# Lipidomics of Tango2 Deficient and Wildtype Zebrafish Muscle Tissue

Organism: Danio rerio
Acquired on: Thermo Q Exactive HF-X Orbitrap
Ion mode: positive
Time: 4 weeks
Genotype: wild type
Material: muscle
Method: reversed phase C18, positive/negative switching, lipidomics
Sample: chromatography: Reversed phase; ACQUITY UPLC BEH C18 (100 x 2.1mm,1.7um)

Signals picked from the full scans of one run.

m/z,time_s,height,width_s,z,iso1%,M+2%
637.519,908,1.8e7,7,-,-,-
919.772,908,1.8e7,8,-,-,-
866.800,908,1.6e7,15,-,-,-
957.787,908,1.3e7,9,1,76,-
1695.533,908,1.2e7,23,1,99,73
572.476,908,8.7e6,7,-,-,-
705.582,908,7.7e6,12,-,-,-
983.877,908,7.3e6,13,-,-,-
1670.524,908,7.1e6,8,-,-,-
987.838,908,6.8e6,5,-,-,-
327.290,908,6.5e6,8,-,-,-
945.783,908,6.5e6,7,-,-,-
944.775,908,6.2e6,7,-,-,-
667.614,908,6.0e6,20,-,-,-
1055.299,908,5.6e6,8,-,-,-
761.589,908,5.0e6,11,-,-,-
619.566,910,6.7e7,9,1,42,12
990.848,910,3.8e7,11,1,76,-
645.581,910,2.2e7,11,1,51,-
641.550,910,1.7e7,9,1,53,-
1052.865,910,1.5e7,5,1,63,-
1722.561,910,1.3e7,9,1,83,-
1054.880,910,1.1e7,7,-,-,-
1786.589,910,7.4e6,5,-,-,-
383.148,910,6.5e6,11,-,-,-
660.601,910,6.3e6,7,-,-,-
982.857,910,5.6e6,12,-,-,-
1031.881,910,5.2e6,7,-,-,-
1748.574,911,1.7e7,7,1,54,-
643.566,911,1.6e7,9,-,-,-
1774.589,911,8.6e6,11,-,-,-
667.565,911,4.2e6,5,-,-,-
1787.602,912,1.4e7,12,1,144,83
923.747,912,1.3e7,16,-,-,-
932.828,912,7.8e6,12,-,-,-
881.758,914,7.5e7,17,1,63,-
1761.586,914,4.1e7,11,1,143,85
339.290,914,1.9e7,85,1,22,-
897.731,914,1.6e7,13,1,63,-
867.782,914,1.4e7,8,1,58,-
859.775,915,8.1e7,11,-,-,-
1735.572,915,6.5e7,9,1,130,81
265.253,915,1.1e7,12,-,-,-
933.836,915,8.9e6,8,-,-,-
1709.556,916,7.1e7,8,1,111,67
218.827,916,2.6e7,13,-,-,-
841.765,916,1.1e7,11,1,52,-
815.751,916,4.7e6,8,-,-,-
1683.541,918,6.1e7,7,1,105,57
855.743,918,5.1e7,15,1,57,-
1657.527,918,2.4e7,7,1,106,66
833.759,918,2.4e7,9,-,-,-
523.473,919,3.4e7,8,-,-,-
871.717,919,1.1e7,8,-,-,-
942.826,920,2.5e7,5,-,-,-
829.726,920,1.2e7,8,-,-,-
630.554,922,8.5e7,15,-,-,-
911.806,922,8.1e7,9,1,76,-
627.535,922,6.8e7,12,1,44,-
656.569,922,4.1e7,9,-,-,-
1723.575,922,2.7e7,8,1,107,90
1749.587,922,2.1e7,11,1,126,85
1697.552,922,2.0e7,5,1,110,63
1775.605,922,1.3e7,9,1,104,87
1016.865,922,1.2e7,20,1,83,-
1671.540,922,8.6e6,7,1,90,61
885.791,923,9.4e7,17,-,-,-
655.567,923,5.9e7,12,-,-,-
1030.881,923,5.3e7,13,1,76,-
961.820,923,3.0e7,8,1,76,-
568.529,923,1.3e7,13,-,-,-
705.582,923,1.3e7,9,1,66,-
1662.499,923,1.0e7,5,1,61,-
650.522,923,4.8e6,16,-,-,-
537.488,924,8.7e7,12,1,33,9
573.488,924,7.8e7,20,-,-,-
719.634,924,6.4e7,8,1,55,16
933.788,924,2.1e7,16,1,80,-
1686.556,924,2.0e7,12,1,62,-
623.504,924,1.6e7,19,-,-,-
845.747,924,1.1e7,19,-,-,-
341.305,924,1.0e7,17,-,-,-
572.477,924,7.8e6,17,-,-,-
983.806,924,7.8e6,8,1,71,-
677.550,924,7.1e6,9,-,-,-
959.851,924,4.6e6,9,-,-,-
937.821,926,5.6e7,17,-,-,-
597.488,926,3.5e7,15,1,46,-
651.535,926,3.1e7,9,1,49,-
987.835,926,1.5e7,11,1,65,-
1056.897,926,9.2e6,13,1,81,-
815.671,926,7.3e6,12,1,69,-
1701.567,926,6.7e6,11,-,-,-
958.791,926,6.6e6,5,-,-,-
680.569,926,6.6e6,11,-,-,-
327.289,926,6.0e6,13,-,-,-
1009.825,926,5.5e6,8,-,-,-
545.457,926,5.0e6,12,-,-,-
975.776,926,4.9e6,12,-,-,-
1801.616,926,4.4e6,5,1,177,-
1738.590,927,3.2e7,13,1,71,-
911.747,927,1.8e7,12,1,58,-
811.639,927,5.9e6,8,-,-,-
813.654,927,5.8e6,7,-,-,-
855.783,927,4.5e6,9,-,-,-
869.757,928,7.3e7,12,1,89,-
1712.572,928,3.0e7,19,1,71,-
681.581,928,1.7e7,12,1,44,-
1764.600,928,1.7e7,21,-,-,-
958.849,928,1.6e7,11,-,-,-
947.849,928,5.9e6,9,-,-,-
564.545,928,4.8e6,11,-,-,-
615.535,930,3.2e7,15,1,39,-
963.838,930,3.1e7,15,-,-,-
885.733,930,1.7e7,12,1,45,-
559.472,930,1.3e7,13,1,41,-
561.524,930,1.2e7,12,1,40,-
537.524,930,9.7e6,7,-,-,-
972.860,930,8.9e6,8,-,-,-
1700.562,930,8.9e6,17,-,-,-
1717.529,930,6.6e6,7,-,-,-
921.837,930,5.3e6,9,-,-,-
708.600,930,4.4e6,15,-,-,-
590.523,931,7.9e7,13,-,-,-
895.773,931,7.5e7,12,-,-,-
921.788,931,4.0e7,9,-,-,-
587.504,931,2.9e7,15,-,-,-
669.583,931,2.2e7,8,1,38,-
843.743,931,2.0e7,12,-,-,-
937.763,931,1.2e7,8,-,-,-
1726.580,931,1.1e7,21,1,71,-
985.819,931,1.0e7,11,1,88,-
1058.907,931,7.4e6,11,-,-,-
1790.619,931,6.7e6,27,-,-,-
834.794,931,6.4e6,8,-,-,-
859.715,931,4.9e6,9,-,-,-
681.652,931,4.5e6,15,-,-,-
860.809,931,4.2e6,9,-,-,-
896.773,932,8.6e7,17,1,54,-
645.582,932,6.9e7,9,1,46,-
849.775,932,6.8e7,19,-,-,-
922.788,932,4.7e7,11,1,51,-
822.755,932,3.2e7,19,1,60,-
950.820,932,3.2e7,20,1,66,-
844.743,932,2.5e7,13,-,-,-
673.613,932,2.3e7,12,-,-,-
653.550,932,1.7e7,15,1,46,-
959.803,932,1.6e7,15,1,71,-
547.473,932,1.2e7,35,1,41,-
1736.521,932,1.1e7,5,-,-,-
1752.603,932,1.0e7,17,-,-,-
880.745,932,9.5e6,17,-,-,-
595.473,932,9.2e6,12,1,52,-
973.817,932,8.5e6,5,1,78,-
810.753,932,8.4e6,13,-,-,-
946.787,932,7.8e6,16,-,-,-
1082.910,932,7.1e6,12,-,-,-
1044.900,932,6.1e6,20,1,99,-
796.741,932,5.5e6,12,-,-,-
925.817,934,5.7e7,9,-,-,-
948.805,934,3.4e7,9,1,57,-
894.755,934,3.0e7,17,-,-,-
947.804,934,2.9e7,8,-,-,-
635.598,934,2.2e7,7,-,-,-
571.472,934,1.6e7,17,-,-,-
976.836,934,1.5e7,15,-,-,-
893.748,934,1.2e7,16,-,-,-
853.728,934,1.1e7,16,1,61,-
877.726,934,1.1e7,16,-,-,-
806.571,934,1.0e7,16,-,-,-
866.724,934,9.3e6,5,1,67,-
820.738,934,9.3e6,16,1,72,-
585.488,934,8.4e6,11,1,41,-
963.779,934,7.6e6,7,-,-,-
997.818,934,7.5e6,5,1,101,-
842.725,934,6.4e6,13,-,-,-
808.740,934,5.2e6,13,-,-,-
818.723,934,5.1e6,12,-,-,-
1002.851,934,5.0e6,7,-,-,-
664.458,934,4.5e6,11,-,-,-
587.540,934,4.4e6,9,-,-,-
919.763,934,4.2e6,7,-,-,-
621.582,935,7.8e7,11,1,43,11
671.598,935,1.8e7,11,1,55,-
975.837,935,1.5e7,11,-,-,-
693.583,935,1.3e7,7,-,-,-
535.509,935,7.9e6,7,1,47,-
1804.634,935,5.9e6,7,-,-,-
972.806,935,4.3e6,8,-,-,-
649.520,936,1.3e7,19,-,-,-
1778.620,936,7.8e6,9,-,-,-
1128.316,936,5.5e6,15,-,-,-
887.807,938,6.5e7,8,-,-,-
1018.882,938,4.7e7,13,1,73,-
925.763,938,2.6e7,12,1,69,24
218.827,938,1.8e7,8,-,-,-
960.860,938,1.5e7,12,1,49,-
894.820,938,1.5e7,5,1,50,-
663.454,938,8.5e6,132,-,-,-
1797.596,938,5.8e6,12,-,-,-
